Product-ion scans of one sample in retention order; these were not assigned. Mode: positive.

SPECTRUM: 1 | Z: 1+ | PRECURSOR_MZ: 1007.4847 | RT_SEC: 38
mz|norm. int.
109.9407|3.8
487.2304|6.9
505.2410|15.3
616.2739|13.9
617.2205|3.3
634.2839|9.0
804.4356|5.5
860.4240|3.9
878.4363|100.0
879.4394|23.0
915.4631|3.2
989.4696|45.0
990.4718|14.5
1007.4840|65.2

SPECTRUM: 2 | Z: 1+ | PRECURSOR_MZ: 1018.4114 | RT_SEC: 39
mz|norm. int.
509.2124|4.8
565.2036|5.7
583.2142|13.7
627.2044|9.4
645.2148|10.5
882.4073|6.5
938.4009|10.8
939.4002|3.0
956.4100|100.0
957.4136|25.9
982.3887|5.5
1000.4001|56.9
1001.4030|18.4
1018.4099|32.4

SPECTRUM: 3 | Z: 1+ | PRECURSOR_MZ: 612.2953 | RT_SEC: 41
mz|norm. int.
136.0618|4.4
155.0816|3.0
171.0764|16.6
189.0868|9.8
268.1292|12.4
286.1396|100.0
287.1438|6.5
343.1610|5.2
381.1765|4.1
456.2087|55.7
457.2122|10.9

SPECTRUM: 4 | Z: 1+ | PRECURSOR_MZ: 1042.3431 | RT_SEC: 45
mz|norm. int.
457.2194|8.1
484.2300|7.5
485.2138|5.7
502.2409|100.0
503.2249|14.0
597.1627|6.5
884.3189|6.2
924.3179|12.3
928.3467|9.1
968.3419|25.6
969.3413|11.0
1024.3265|12.4
1025.3258|5.2
1042.3436|7.1

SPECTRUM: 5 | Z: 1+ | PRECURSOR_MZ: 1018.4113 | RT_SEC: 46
mz|norm. int.
509.2144|6.0
565.2041|7.8
583.2151|15.8
627.2036|11.7
645.2155|8.7
882.4093|5.4
938.4029|7.2
956.4101|100.0
957.4139|25.9
982.3879|9.2
1000.4003|62.0
1001.4026|19.3
1018.4114|35.5

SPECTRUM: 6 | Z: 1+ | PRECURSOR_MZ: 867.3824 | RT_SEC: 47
mz|norm. int.
171.0761|8.3
268.1288|4.4
284.1242|4.5
414.1986|13.0
438.1984|10.1
454.1922|5.4
511.2509|100.0
511.2902|3.4
512.2534|16.3
568.2720|6.7
606.2869|7.7
681.3204|77.6
682.3216|17.7
867.3834|6.3

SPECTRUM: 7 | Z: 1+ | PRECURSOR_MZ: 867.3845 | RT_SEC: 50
mz|norm. int.
171.0764|3.7
284.1241|4.6
381.1768|3.2
414.1987|16.5
438.1976|12.6
454.1920|3.3
511.2509|100.0
512.2537|17.4
568.2722|6.3
606.2901|7.6
624.2602|3.9
681.3201|86.8
682.3235|21.7
867.3823|4.8

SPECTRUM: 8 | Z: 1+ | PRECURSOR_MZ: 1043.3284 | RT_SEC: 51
mz|norm. int.
458.2025|5.0
485.2130|7.9
502.2416|23.1
503.2239|100.0
504.2281|9.2
885.3028|7.6
925.3021|9.8
926.3016|5.1
929.3343|4.8
969.3276|20.8
970.3261|7.1
1007.3066|9.5
1025.3142|10.1
1043.3267|8.1

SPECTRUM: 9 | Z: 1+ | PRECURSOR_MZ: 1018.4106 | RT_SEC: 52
mz|norm. int.
424.1982|4.2
509.2156|5.8
565.2050|7.6
583.2144|17.3
627.2055|7.8
645.2145|8.4
882.4089|5.4
938.4006|9.3
956.4102|100.0
957.4139|24.0
982.3860|8.6
1000.4006|57.0
1001.4008|17.8
1018.4104|37.7

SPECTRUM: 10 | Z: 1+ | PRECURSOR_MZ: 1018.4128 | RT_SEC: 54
mz|norm. int.
424.1977|4.1
565.2023|4.9
583.2153|17.8
627.2046|10.6
645.2159|10.0
882.4094|6.4
938.3978|8.6
956.4108|100.0
957.4128|24.6
982.3860|7.0
990.4186|4.1
1000.4009|52.0
1001.4042|13.5
1018.4109|33.7

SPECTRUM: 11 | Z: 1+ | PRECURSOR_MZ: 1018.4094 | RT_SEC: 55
mz|norm. int.
565.2035|7.0
583.2148|18.9
627.2042|8.7
645.2159|14.2
882.4089|6.9
938.3997|11.9
956.4111|100.0
957.4119|28.8
982.3840|11.9
990.4163|5.5
991.4155|12.5
1000.3995|72.7
1001.4040|21.6
1018.4092|36.1

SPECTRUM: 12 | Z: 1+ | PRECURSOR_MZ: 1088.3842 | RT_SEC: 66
mz|norm. int.
110.0460|5.1
617.2206|10.2
972.4028|5.7
990.4156|100.0
991.4194|23.0

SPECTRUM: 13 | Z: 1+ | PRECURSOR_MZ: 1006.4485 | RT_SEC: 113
mz|norm. int.
104.9348|3.9
104.9381|5.1
553.2392|8.3
571.2499|18.0
633.2523|5.6
870.4459|3.9
877.4048|3.5
926.4344|7.5
927.4358|3.3
944.4462|100.0
945.3628|3.5
945.4504|28.7
988.4356|10.2
1006.4460|37.6

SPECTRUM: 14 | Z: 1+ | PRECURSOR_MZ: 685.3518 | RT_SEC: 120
mz|norm. int.
171.0765|10.5
228.0979|5.6
302.1711|39.5
303.1750|3.4
341.1818|3.1
356.1933|3.1
359.1926|21.4
398.1672|8.0
483.2564|7.9
511.2507|8.2
529.2615|100.0
530.2645|16.9

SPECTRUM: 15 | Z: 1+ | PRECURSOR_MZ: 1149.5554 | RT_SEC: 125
mz|norm. int.
301.1505|19.0
339.1659|7.7
396.1877|14.1
471.2199|100.0
472.2219|9.9
509.2348|22.4
542.2588|6.1
651.3472|16.8
679.3439|18.0
712.3248|5.5
809.3778|43.6
979.4481|44.6
980.4478|12.3
1149.5452|7.8

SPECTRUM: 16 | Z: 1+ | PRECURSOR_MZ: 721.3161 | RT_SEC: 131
mz|norm. int.
104.0528|44.1
175.1077|49.6
246.0907|60.5
269.1606|50.4
317.1641|68.3
340.1501|53.2
345.1594|82.4
398.1673|71.5
412.1276|34.3
416.1777|50.7
430.1391|31.8
471.2195|100.0
529.2069|76.6
547.2177|68.5

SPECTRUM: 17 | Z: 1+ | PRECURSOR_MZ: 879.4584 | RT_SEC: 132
mz|norm. int.
155.0815|7.8
183.1492|5.4
187.1076|9.5
325.1504|9.4
357.1767|19.3
454.2294|100.0
455.2327|14.5
505.2764|7.5
511.2507|41.5
512.2539|7.5
523.2870|5.5
675.3456|6.1
721.3879|13.1
879.4586|14.7

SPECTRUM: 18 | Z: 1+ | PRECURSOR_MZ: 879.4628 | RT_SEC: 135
mz|norm. int.
155.0814|8.6
187.1077|11.3
268.1293|5.3
325.1502|7.2
357.1768|17.9
408.2240|5.2
454.2295|100.0
455.2328|12.6
505.2772|5.7
511.2509|40.2
512.2538|7.0
675.3447|5.2
721.3881|10.4
879.4633|15.0

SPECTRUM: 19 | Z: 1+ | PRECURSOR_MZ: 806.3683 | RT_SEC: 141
mz|norm. int.
171.0764|18.1
188.1029|17.8
242.1135|30.1
272.1238|17.6
357.1403|50.4
414.1621|23.2
418.2083|19.4
467.2243|10.4
485.2349|25.3
495.2196|12.0
513.2300|39.6
584.2672|18.2
602.2778|100.0
603.2811|20.2

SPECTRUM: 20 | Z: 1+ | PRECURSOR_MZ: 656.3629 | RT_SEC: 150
mz|norm. int.
143.0815|3.5
171.0764|18.7
227.1391|5.5
242.1135|31.4
284.1606|9.8
302.1711|100.0
303.1745|8.9
327.2028|34.4
355.1976|23.7
356.2010|3.7
373.2086|5.4
543.2770|25.3
544.2799|3.9
656.3615|34.4

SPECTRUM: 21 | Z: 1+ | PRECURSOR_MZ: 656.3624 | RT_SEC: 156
mz|norm. int.
143.0815|4.8
171.0764|23.1
199.1440|5.3
227.1394|4.4
242.1135|36.0
284.1606|10.7
302.1711|100.0
303.1749|8.8
327.2028|30.1
355.1978|26.6
373.2087|6.6
543.2771|22.6
544.2801|5.4
656.3616|38.2

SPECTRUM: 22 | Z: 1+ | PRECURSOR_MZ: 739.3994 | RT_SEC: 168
mz|norm. int.
171.0763|16.2
268.1291|7.1
302.1708|9.5
381.1767|4.6
399.2237|100.0
400.2264|10.8
410.2395|4.9
438.1979|4.9
456.2442|5.7
551.2827|4.4
569.2927|73.6
570.2950|15.0

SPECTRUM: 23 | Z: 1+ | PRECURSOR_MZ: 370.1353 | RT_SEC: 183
mz|norm. int.
206.1901|35.9
207.1935|3.3
288.1625|100.0
289.1656|11.0
370.1349|19.8

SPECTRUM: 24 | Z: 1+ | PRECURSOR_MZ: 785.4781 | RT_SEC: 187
mz|norm. int.
169.1333|17.4
197.1281|23.6
266.1499|18.9
284.1604|99.2
296.1969|40.8
355.2339|34.2
383.2286|100.0
395.2658|18.6
416.1796|14.9
454.3027|16.9
482.2973|49.4
565.3339|38.8
579.3506|15.9
583.3441|14.4

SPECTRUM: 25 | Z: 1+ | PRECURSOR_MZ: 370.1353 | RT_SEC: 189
mz|norm. int.
206.1902|36.7
207.1935|3.2
288.1626|100.0
289.1658|10.7
370.1350|18.5

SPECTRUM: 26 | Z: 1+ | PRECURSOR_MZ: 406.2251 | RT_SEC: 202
mz|norm. int.
120.0807|3.5
208.2059|18.3
213.1233|6.6
290.1783|100.0
291.1817|9.7
324.2532|21.9
406.2257|63.6

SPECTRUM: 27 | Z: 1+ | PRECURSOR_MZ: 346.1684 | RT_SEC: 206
mz|norm. int.
158.0965|3.6
159.0997|3.6
187.1440|32.0
215.1390|5.9
264.1957|100.0
265.1991|8.9
320.1580|3.2
346.1682|79.8

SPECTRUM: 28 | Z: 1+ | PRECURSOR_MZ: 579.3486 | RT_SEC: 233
mz|norm. int.
208.2058|15.2
290.1783|100.0
291.1814|10.3

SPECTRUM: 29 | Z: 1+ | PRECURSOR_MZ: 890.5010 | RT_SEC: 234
mz|norm. int.
208.2059|18.8
230.1879|31.4
312.1602|100.0
313.1635|8.2

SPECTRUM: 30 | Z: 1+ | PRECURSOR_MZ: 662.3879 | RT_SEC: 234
mz|norm. int.
208.2060|4.5
229.1547|8.6
234.1237|42.3
249.1710|28.7
277.1659|100.0
278.1696|9.3
290.1781|4.7
342.2387|6.0
362.2552|7.2
390.2499|32.3
391.2533|5.5

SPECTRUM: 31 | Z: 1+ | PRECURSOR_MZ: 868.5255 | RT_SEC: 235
mz|norm. int.
208.2059|13.9
290.1783|100.0
291.1817|10.7

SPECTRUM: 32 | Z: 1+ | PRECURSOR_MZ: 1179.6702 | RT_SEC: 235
mz|norm. int.
208.2058|10.7
230.1879|14.5
312.1602|100.0
313.1639|6.2

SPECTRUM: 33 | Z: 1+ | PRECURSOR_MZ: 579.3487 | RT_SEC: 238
mz|norm. int.
208.2059|14.7
290.1783|100.0
291.1817|11.9

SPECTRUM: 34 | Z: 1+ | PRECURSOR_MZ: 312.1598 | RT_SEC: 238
mz|norm. int.
156.0112|4.1
156.0768|5.9
208.2059|100.0
209.2093|9.2
230.1879|39.7
231.1910|4.2
312.1609|4.2

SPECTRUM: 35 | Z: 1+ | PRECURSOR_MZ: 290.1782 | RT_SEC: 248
mz|norm. int.
169.0859|2.8
208.2058|71.2
209.2092|6.4
290.1782|100.0

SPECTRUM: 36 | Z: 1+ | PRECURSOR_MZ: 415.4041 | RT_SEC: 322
mz|norm. int.
208.2058|100.0
209.2092|9.2
415.4043|55.0

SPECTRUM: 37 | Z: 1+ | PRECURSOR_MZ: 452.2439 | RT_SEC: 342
mz|norm. int.
101.0598|0.6
109.0647|1.0
111.0805|0.6
113.0597|1.4
115.0750|0.9
123.0804|1.3
131.0702|0.7
141.0912|0.6
251.8263|0.6
253.1093|1.1
281.1042|1.7
354.9528|0.7
369.1133|0.6
452.2431|100.0

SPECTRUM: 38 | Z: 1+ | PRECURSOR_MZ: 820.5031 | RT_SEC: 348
mz|norm. int.
189.0868|9.2
228.1956|22.8
256.1906|63.0
312.1552|9.1
330.1654|7.3
371.2174|23.7
428.2390|12.4
444.2709|11.1
454.2545|100.0
455.2580|14.1
472.2653|35.2
567.3386|68.3
568.3425|14.3
585.3492|10.5

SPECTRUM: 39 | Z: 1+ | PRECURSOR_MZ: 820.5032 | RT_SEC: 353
mz|norm. int.
189.0867|8.1
228.1957|21.5
256.1905|70.8
312.1549|10.1
330.1656|6.9
371.2173|24.1
428.2389|13.2
444.2708|10.9
454.2544|100.0
455.2578|17.4
472.2649|31.7
567.3387|67.5
568.3414|15.1
585.3494|10.3

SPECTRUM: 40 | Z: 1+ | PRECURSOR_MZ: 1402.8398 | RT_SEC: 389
mz|norm. int.
256.1905|12.6
329.1816|7.7
371.2187|10.2
428.2446|8.7
454.2548|43.9
472.2648|28.2
541.3270|9.6
567.3386|100.0
568.3430|11.6
585.3491|75.7
698.4329|39.5
767.4523|28.4
785.4626|13.0
880.5396|13.1

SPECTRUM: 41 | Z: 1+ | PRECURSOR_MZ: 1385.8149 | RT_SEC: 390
mz|norm. int.
242.1497|10.2
256.1905|22.0
329.1813|9.5
371.2175|8.4
428.2391|10.3
454.2545|51.2
472.2650|37.5
567.3389|100.0
568.3417|13.7
585.3494|56.6
698.4334|26.3
767.4546|17.6
785.4653|8.6
880.5392|8.2

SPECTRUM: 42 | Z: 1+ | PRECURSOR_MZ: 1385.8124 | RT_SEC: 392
mz|norm. int.
242.1496|7.5
256.1908|16.9
329.1816|9.9
371.2166|10.6
428.2404|7.3
454.2547|48.4
472.2655|30.2
541.3251|6.8
567.3387|100.0
568.3401|10.3
585.3492|48.6
586.3500|7.2
698.4333|23.2
767.4538|17.8

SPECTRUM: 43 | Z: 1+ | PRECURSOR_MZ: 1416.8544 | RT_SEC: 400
mz|norm. int.
242.1498|9.3
256.1906|16.4
329.1819|11.0
371.2173|9.9
442.2659|10.7
454.2546|42.7
472.2654|33.5
567.3389|100.0
568.3417|11.9
585.3494|73.3
698.4333|35.6
767.4546|31.8
785.4653|10.3
880.5387|13.1

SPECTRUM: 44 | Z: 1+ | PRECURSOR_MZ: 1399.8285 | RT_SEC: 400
mz|norm. int.
242.1498|9.4
256.1906|21.3
329.1818|13.5
371.2178|11.6
428.2389|8.6
442.2659|10.0
454.2546|52.2
472.2652|32.3
567.3387|100.0
568.3421|12.0
585.3492|54.4
698.4332|25.9
767.4543|21.6
785.4644|7.6

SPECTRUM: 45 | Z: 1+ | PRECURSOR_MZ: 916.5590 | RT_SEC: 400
mz|norm. int.
189.0868|10.2
228.1957|24.8
256.1906|74.3
257.1940|7.3
312.1551|10.5
371.2176|28.3
428.2391|15.4
444.2702|11.8
454.2545|100.0
455.2579|14.9
472.2649|35.8
567.3386|67.1
568.3419|13.0
585.3490|14.0

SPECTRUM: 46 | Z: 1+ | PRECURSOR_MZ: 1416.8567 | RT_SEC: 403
mz|norm. int.
242.1498|9.2
256.1908|13.8
329.1819|12.5
442.2659|12.2
454.2547|42.7
472.2651|32.8
567.3388|100.0
568.3423|10.4
585.3494|70.2
586.3526|8.2
698.4332|39.4
767.4543|34.6
785.4639|11.3
880.5383|11.5

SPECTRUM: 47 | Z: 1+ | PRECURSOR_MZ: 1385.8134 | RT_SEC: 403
mz|norm. int.
228.1959|9.1
256.1906|25.7
329.1815|13.9
371.2173|14.9
440.2390|51.3
442.2656|10.5
458.2493|30.7
553.3228|100.0
554.3261|14.0
567.3392|9.4
571.3336|51.0
684.4171|27.2
753.4393|24.0
771.4467|9.1

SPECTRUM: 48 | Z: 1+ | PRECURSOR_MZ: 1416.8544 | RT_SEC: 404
mz|norm. int.
256.1904|15.2
329.1823|13.3
371.2181|8.3
442.2652|10.8
454.2542|40.1
472.2650|29.6
555.3499|9.1
567.3387|100.0
568.3425|11.4
585.3493|70.3
698.4330|39.8
702.4043|8.0
767.4548|32.9
880.5371|12.5

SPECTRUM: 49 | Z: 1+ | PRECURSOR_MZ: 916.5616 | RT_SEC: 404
mz|norm. int.
189.0870|8.0
228.1959|27.1
256.1907|59.7
312.1551|11.4
330.1659|7.0
371.2175|26.6
428.2385|12.0
444.2718|9.8
454.2548|100.0
455.2580|16.2
472.2655|37.1
567.3387|61.0
568.3425|13.7
585.3495|10.5

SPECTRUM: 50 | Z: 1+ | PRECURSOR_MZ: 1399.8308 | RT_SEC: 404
mz|norm. int.
228.1958|9.3
242.1496|11.2
256.1906|18.2
329.1818|11.3
371.2169|10.4
442.2668|9.5
454.2546|51.3
472.2648|31.1
567.3388|100.0
568.3425|8.9
585.3495|57.7
698.4332|25.5
767.4543|19.0
785.4642|8.0

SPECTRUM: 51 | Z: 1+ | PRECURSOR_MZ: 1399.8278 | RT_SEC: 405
mz|norm. int.
242.1496|8.9
256.1906|17.9
329.1815|12.1
355.2336|7.4
371.2170|11.7
442.2655|9.1
454.2544|48.1
472.2650|31.1
567.3387|100.0
568.3416|10.2
585.3489|48.7
698.4329|21.1
767.4542|21.1
785.4655|8.6

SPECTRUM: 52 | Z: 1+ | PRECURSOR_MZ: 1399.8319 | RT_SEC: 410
mz|norm. int.
242.1503|10.6
256.1905|26.6
329.1813|11.5
371.2182|10.8
454.2547|66.2
455.2576|10.6
472.2654|35.2
557.3535|9.1
567.3387|100.0
568.3418|18.1
585.3493|52.6
680.4214|9.0
698.4337|29.0
767.4543|19.5

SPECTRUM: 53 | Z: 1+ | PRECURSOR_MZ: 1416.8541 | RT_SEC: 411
mz|norm. int.
256.1902|10.9
329.1824|10.7
371.2180|12.3
454.2548|43.2
472.2655|29.8
541.3268|8.3
567.3385|100.0
568.3420|12.9
585.3492|69.8
586.3528|7.9
698.4331|39.9
767.4548|37.2
785.4634|12.8
880.5409|14.4

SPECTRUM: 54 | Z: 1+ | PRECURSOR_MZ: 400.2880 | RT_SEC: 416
mz|norm. int.
220.2056|0.6
318.3153|17.6
319.2993|0.9
319.3190|2.4
400.2878|100.0

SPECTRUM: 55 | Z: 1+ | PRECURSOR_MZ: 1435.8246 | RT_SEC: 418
mz|norm. int.
130.0528|2.8
233.0148|2.8
289.7743|3.6
406.9798|2.9
429.9417|3.2
454.1450|2.9
569.3467|3.5
760.5735|3.3
775.6669|3.8
989.2811|3.1
1031.9510|3.6
1058.3507|3.3
1065.6199|14.3
1435.8257|100.0

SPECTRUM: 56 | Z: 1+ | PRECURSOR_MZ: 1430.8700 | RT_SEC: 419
mz|norm. int.
242.1497|8.5
256.1906|13.6
329.1817|9.8
442.2657|9.9
454.2544|39.5
472.2651|32.2
567.3385|100.0
568.3417|12.1
585.3490|67.2
586.3522|8.0
698.4329|36.1
767.4545|31.0
785.4637|9.5
880.5380|12.4

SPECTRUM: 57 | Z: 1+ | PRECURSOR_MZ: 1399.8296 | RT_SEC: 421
mz|norm. int.
228.1960|10.5
242.1499|10.4
256.1905|21.7
329.1817|11.6
371.2173|16.4
440.2387|53.4
442.2659|8.8
458.2494|33.0
553.3226|100.0
554.3253|11.1
571.3335|57.8
684.4172|28.0
753.4385|24.8
866.5237|8.9

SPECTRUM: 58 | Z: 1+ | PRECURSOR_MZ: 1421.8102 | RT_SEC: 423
mz|norm. int.
157.9790|6.0
246.7400|3.9
310.7765|3.6
377.1353|3.4
417.1901|3.6
583.0529|5.6
824.0684|3.6
856.9037|3.5
908.9656|3.6
1051.6018|19.5
1052.5984|5.6
1134.9457|4.2
1364.5038|4.2
1421.8101|100.0

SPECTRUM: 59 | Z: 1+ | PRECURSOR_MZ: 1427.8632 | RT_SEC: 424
mz|norm. int.
242.1499|10.2
284.2222|19.3
329.1820|11.4
399.2494|10.9
442.2653|8.8
482.2859|45.7
500.2965|31.2
585.3850|8.3
595.3702|100.0
596.3718|8.2
613.3807|50.4
726.4652|22.6
795.4844|17.6
813.4918|8.4

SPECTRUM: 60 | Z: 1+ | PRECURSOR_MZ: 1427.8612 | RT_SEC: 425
mz|norm. int.
242.1502|8.4
256.2273|6.7
284.2219|21.9
329.1823|12.4
442.2661|12.2
456.2706|7.2
482.2859|52.7
500.2969|37.2
585.3849|7.2
595.3702|100.0
596.3748|11.0
613.3809|50.0
726.4646|19.6
795.4863|18.7

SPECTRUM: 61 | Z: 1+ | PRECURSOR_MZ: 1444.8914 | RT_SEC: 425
mz|norm. int.
242.1495|12.1
284.2216|18.7
329.1821|12.8
399.2489|11.9
442.2653|10.0
482.2861|39.6
500.2958|23.5
595.3696|100.0
596.3717|10.3
613.3809|64.0
708.4526|8.8
726.4648|30.0
795.4856|24.3
908.5684|9.5

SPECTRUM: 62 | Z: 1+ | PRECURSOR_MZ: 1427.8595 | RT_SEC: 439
mz|norm. int.
242.1494|8.0
284.2220|27.2
329.1819|13.1
399.2484|15.6
442.2647|9.1
468.2703|56.3
486.2804|34.5
581.3543|100.0
582.3566|7.1
599.3647|51.7
600.3657|6.4
712.4495|26.0
781.4705|22.4
894.5526|7.6

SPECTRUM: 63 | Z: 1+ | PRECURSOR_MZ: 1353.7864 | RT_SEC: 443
mz|norm. int.
228.1958|34.9
256.1906|68.2
284.1604|19.1
312.1553|42.4
329.1819|22.2
425.2393|14.1
426.2225|17.7
454.2546|100.0
539.3065|15.9
539.3441|18.8
567.3387|99.3
568.3415|13.3
585.3489|13.5
680.4226|24.8

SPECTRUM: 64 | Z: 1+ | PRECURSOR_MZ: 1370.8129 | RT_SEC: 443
mz|norm. int.
228.1959|24.5
256.1907|43.5
284.1605|13.3
312.1554|30.2
329.1818|18.9
426.2229|14.9
454.2547|83.5
539.3067|18.9
539.3440|13.1
567.3388|100.0
568.3423|14.5
572.2925|15.9
585.3487|12.4
680.4227|19.5

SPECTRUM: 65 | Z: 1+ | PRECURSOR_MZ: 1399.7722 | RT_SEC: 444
mz|norm. int.
228.1960|42.0
256.1907|70.2
261.1447|13.4
312.1555|39.3
329.1826|14.6
454.2545|100.0
460.2222|13.9
539.3441|24.8
567.3394|83.4
572.2918|15.9
573.3076|13.3
585.2949|19.0
585.3482|13.5
680.4223|16.4

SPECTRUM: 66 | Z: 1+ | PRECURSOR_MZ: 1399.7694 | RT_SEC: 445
mz|norm. int.
228.1956|36.3
242.1502|19.4
256.1906|81.6
312.1549|41.8
329.1816|19.3
425.2382|21.1
454.2550|88.9
455.2582|17.6
567.3387|100.0
568.3397|17.4
572.2907|18.4
585.2934|20.9
680.4230|20.8
698.3775|15.7

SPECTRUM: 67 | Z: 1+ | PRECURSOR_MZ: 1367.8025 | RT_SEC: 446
mz|norm. int.
183.1129|12.0
228.1960|23.5
256.1906|62.7
284.1608|17.0
312.1549|33.2
329.1822|17.0
341.2178|11.2
371.2180|9.7
397.2449|11.5
454.2550|91.6
539.3444|14.7
567.3389|100.0
572.2924|15.3
680.4246|20.6

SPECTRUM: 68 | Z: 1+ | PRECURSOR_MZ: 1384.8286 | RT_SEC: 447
mz|norm. int.
228.1958|23.2
256.1906|51.0
312.1553|25.9
329.1819|17.7
428.2504|12.5
454.2547|82.8
539.3435|15.8
541.3342|12.0
567.3389|100.0
568.3418|12.5
572.2924|19.1
585.3491|11.5
680.4228|24.6
714.3917|11.1

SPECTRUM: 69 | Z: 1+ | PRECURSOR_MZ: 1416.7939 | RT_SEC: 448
mz|norm. int.
228.1960|19.9
242.1493|13.6
256.1906|52.9
284.1602|14.3
312.1552|24.4
329.1821|20.3
442.2664|11.7
454.2547|68.6
460.2220|11.8
539.3436|16.2
567.3387|100.0
585.3506|16.3
686.3929|11.0
698.3799|20.9

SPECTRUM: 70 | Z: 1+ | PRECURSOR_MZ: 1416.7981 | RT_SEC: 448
mz|norm. int.
228.1957|25.9
242.1495|10.1
256.1907|47.0
261.1443|10.8
312.1558|20.8
329.1815|17.2
454.2546|82.9
539.3436|14.9
567.3387|100.0
568.3419|13.4
573.3047|9.9
585.3490|13.1
698.3788|20.2
714.3918|11.4

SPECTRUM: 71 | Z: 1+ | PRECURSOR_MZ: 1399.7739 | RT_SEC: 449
mz|norm. int.
228.1958|36.1
242.1499|17.1
256.1908|62.0
284.1603|17.2
312.1552|30.1
329.1820|18.8
371.2175|9.5
442.2664|16.6
454.2549|82.4
539.3445|18.0
567.3390|100.0
568.3423|9.6
686.3954|9.3
698.3806|17.7

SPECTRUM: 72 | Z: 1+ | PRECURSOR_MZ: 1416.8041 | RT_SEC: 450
mz|norm. int.
228.1957|25.8
242.1496|19.0
256.1907|44.5
284.1599|14.3
312.1558|28.3
329.1812|26.1
442.2657|12.1
454.2549|80.5
539.3422|17.7
567.3391|100.0
568.3412|15.7
585.3463|14.9
698.3815|27.1
714.3914|11.7

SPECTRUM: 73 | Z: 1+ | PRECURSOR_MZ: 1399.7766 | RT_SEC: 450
mz|norm. int.
228.1960|26.3
242.1498|13.9
256.1908|59.4
284.1605|14.8
312.1555|33.1
329.1817|16.3
442.2649|14.4
454.2548|73.5
460.2229|12.4
539.3433|19.7
567.3395|100.0
568.3428|13.7
573.3061|13.0
698.3798|18.2

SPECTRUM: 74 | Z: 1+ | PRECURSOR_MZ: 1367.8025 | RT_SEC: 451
mz|norm. int.
228.1959|39.6
242.1497|14.4
256.1907|66.5
284.1604|19.8
312.1554|33.7
329.1818|24.7
425.2388|13.3
454.2548|100.0
539.3442|22.1
553.3247|16.0
567.3389|96.9
572.2930|16.4
585.3493|13.1
680.4232|24.3

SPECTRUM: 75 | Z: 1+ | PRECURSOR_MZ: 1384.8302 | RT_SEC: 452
mz|norm. int.
228.1956|30.0
256.1905|63.1
284.1605|12.7
312.1556|30.7
329.1815|26.1
442.2661|11.5
454.2547|92.2
539.3436|20.6
553.3226|18.0
567.3389|100.0
568.3412|23.1
572.2927|16.3
585.3500|12.8
680.4223|19.7

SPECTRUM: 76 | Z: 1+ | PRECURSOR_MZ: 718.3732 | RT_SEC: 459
mz|norm. int.
148.0604|12.2
199.1803|6.7
228.1957|100.0
229.1993|9.7
256.1905|16.6
261.1444|13.0
284.1602|7.6
446.7140|6.6
522.7559|6.1
523.2587|7.4
531.7619|25.8
532.2633|10.0
532.7630|11.4
574.3054|11.5

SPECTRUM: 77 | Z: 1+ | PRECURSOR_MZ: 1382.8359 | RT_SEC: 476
mz|norm. int.
228.1956|36.6
240.1958|27.9
242.1497|29.5
256.1908|64.3
312.1551|54.2
329.1821|36.0
397.2440|31.5
425.2388|27.7
438.2597|75.2
442.2658|25.8
454.2547|81.2
551.3436|100.0
567.3387|74.6
572.2935|27.8

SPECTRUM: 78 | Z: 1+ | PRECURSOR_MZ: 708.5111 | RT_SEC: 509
mz|norm. int.
123.0416|3.1
123.0802|4.5
439.2030|4.0
495.2656|62.8
496.2691|12.7
551.3281|100.0
552.3312|22.3
607.3911|66.1
608.3943|19.2
663.4533|15.2
664.4584|5.9

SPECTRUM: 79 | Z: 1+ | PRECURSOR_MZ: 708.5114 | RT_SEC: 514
mz|norm. int.
439.2030|3.4
495.2658|67.4
496.2693|13.5
551.3282|100.0
552.3317|24.6
607.3913|69.9
608.3945|19.7
663.4531|14.8
664.4572|4.2

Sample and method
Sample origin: Pseudomonas sp. GM16
MS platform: Q Exactive
Run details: medium: R2A; method: C18 reverse phase, positive mode, Q Exactive; extract: methanol-water (1:1); material: culture supernatant; strain: Pseudomonas sp. GM16
Project: Populus trees 153 microbial isolates
Tags: Populus tree, Plant-microbiome
